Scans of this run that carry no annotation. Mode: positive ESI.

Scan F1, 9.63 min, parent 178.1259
peak 178.1221 / 100
peak 176.0699 / 5
peak 173.0778 / 8
peak 163.0413 / 5
peak 159.9703 / 14
peak 149.9402 / 8
peak 141.9578 / 26
peak 131.9302 / 9
peak 123.0424 / 4
peak 119.0489 / 15
peak 113.9658 / 5
peak 101.0030 / 13
peak 91.0537 / 5
peak 84.9596 / 6

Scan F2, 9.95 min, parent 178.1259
peak 178.1226 / 100
peak 173.0791 / 9
peak 163.0377 / 6
peak 159.9676 / 9
peak 151.9379 / 6
peak 149.9426 / 7
peak 141.9589 / 22
peak 133.9282 / 8
peak 131.9288 / 9
peak 120.0537 / 5
peak 119.0493 / 15
peak 113.9641 / 7
peak 101.0027 / 23
peak 97.9668 / 6

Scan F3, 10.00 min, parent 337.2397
peak 335.2228 / 35
peak 335.1812 / 47
peak 335.1488 / 57
peak 333.1729 / 36
peak 333.1084 / 49
peak 331.2175 / 58
peak 301.1789 / 100
peak 279.2321 / 68
peak 205.0473 / 36
peak 183.1397 / 42
peak 170.9950 / 36
peak 153.1293 / 40
peak 149.0633 / 53
peak 95.0853 / 37

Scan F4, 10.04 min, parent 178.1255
peak 178.1222 / 100
peak 173.0786 / 6
peak 163.0396 / 5
peak 159.9685 / 14
peak 159.9478 / 4
peak 149.9393 / 6
peak 141.9584 / 32
peak 133.9272 / 5
peak 131.9739 / 7
peak 131.9294 / 16
peak 119.0484 / 25
peak 113.9628 / 6
peak 101.0024 / 12
peak 97.9675 / 7

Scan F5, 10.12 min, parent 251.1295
peak 249.1815 / 88
peak 249.1522 / 29
peak 246.9287 / 27
peak 215.0229 / 43
peak 212.1447 / 35
peak 203.1383 / 28
peak 195.1376 / 51
peak 186.9925 / 24
peak 186.9313 / 74
peak 168.9201 / 30
peak 161.1285 / 23
peak 152.9490 / 30
peak 124.0856 / 100
peak 95.0894 / 30

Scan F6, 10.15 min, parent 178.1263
peak 178.1224 / 100
peak 173.0768 / 7
peak 163.0419 / 5
peak 162.9738 / 5
peak 159.9693 / 16
peak 149.9400 / 5
peak 141.9589 / 37
peak 133.9282 / 5
peak 131.9300 / 13
peak 119.0492 / 16
peak 113.9627 / 5
peak 101.9535 / 4
peak 101.0016 / 14
peak 97.9677 / 7

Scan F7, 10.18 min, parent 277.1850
peak 273.1711 / 6
peak 273.1067 / 2
peak 259.1689 / 4
peak 257.0120 / 3
peak 251.1185 / 3
peak 222.1207 / 12
peak 221.1181 / 80
peak 203.1070 / 18
peak 166.0583 / 12
peak 165.0550 / 100
peak 149.0238 / 4
peak 148.0450 / 3
peak 147.0451 / 24
peak 109.1003 / 2

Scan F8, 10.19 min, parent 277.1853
peak 275.1107 / 4
peak 273.1680 / 5
peak 259.1642 / 4
peak 223.1226 / 4
peak 222.1204 / 16
peak 221.1184 / 80
peak 204.1095 / 4
peak 203.1065 / 17
peak 166.0591 / 14
peak 165.0546 / 100
peak 149.0245 / 5
peak 148.0475 / 4
peak 147.0429 / 22
peak 101.0049 / 4

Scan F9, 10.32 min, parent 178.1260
peak 178.1224 / 100
peak 176.0682 / 5
peak 173.0793 / 8
peak 163.0377 / 6
peak 159.9693 / 9
peak 149.9407 / 7
peak 141.9577 / 20
peak 133.9253 / 7
peak 131.9759 / 5
peak 131.9295 / 10
peak 119.0490 / 8
peak 113.9651 / 9
peak 101.0029 / 12
peak 97.9689 / 5

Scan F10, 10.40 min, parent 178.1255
peak 178.1230 / 100
peak 176.0731 / 5
peak 173.0787 / 7
peak 163.0396 / 7
peak 162.9722 / 3
peak 159.9697 / 13
peak 149.9424 / 6
peak 141.9604 / 31
peak 133.9298 / 4
peak 131.9286 / 11
peak 119.0498 / 14
peak 113.9639 / 4
peak 101.0028 / 12
peak 97.9688 / 6

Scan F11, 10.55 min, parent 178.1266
peak 178.1230 / 100
peak 176.0704 / 5
peak 173.0830 / 4
peak 163.0395 / 8
peak 159.9692 / 11
peak 151.9410 / 4
peak 149.9401 / 12
peak 141.9576 / 26
peak 133.9273 / 9
peak 131.9733 / 5
peak 131.9293 / 11
peak 119.0501 / 16
peak 113.9649 / 4
peak 101.0029 / 9

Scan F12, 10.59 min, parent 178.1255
peak 178.1219 / 100
peak 173.0758 / 8
peak 163.0745 / 6
peak 163.0382 / 6
peak 162.9748 / 5
peak 159.9689 / 14
peak 149.9404 / 6
peak 141.9585 / 25
peak 133.9283 / 5
peak 131.9748 / 4
peak 131.9284 / 10
peak 119.0478 / 15
peak 101.0043 / 15
peak 72.9387 / 4

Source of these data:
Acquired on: Maxis II HD Bruker q-TOF
Run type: blank
Method: filtering window 10 Da
Title: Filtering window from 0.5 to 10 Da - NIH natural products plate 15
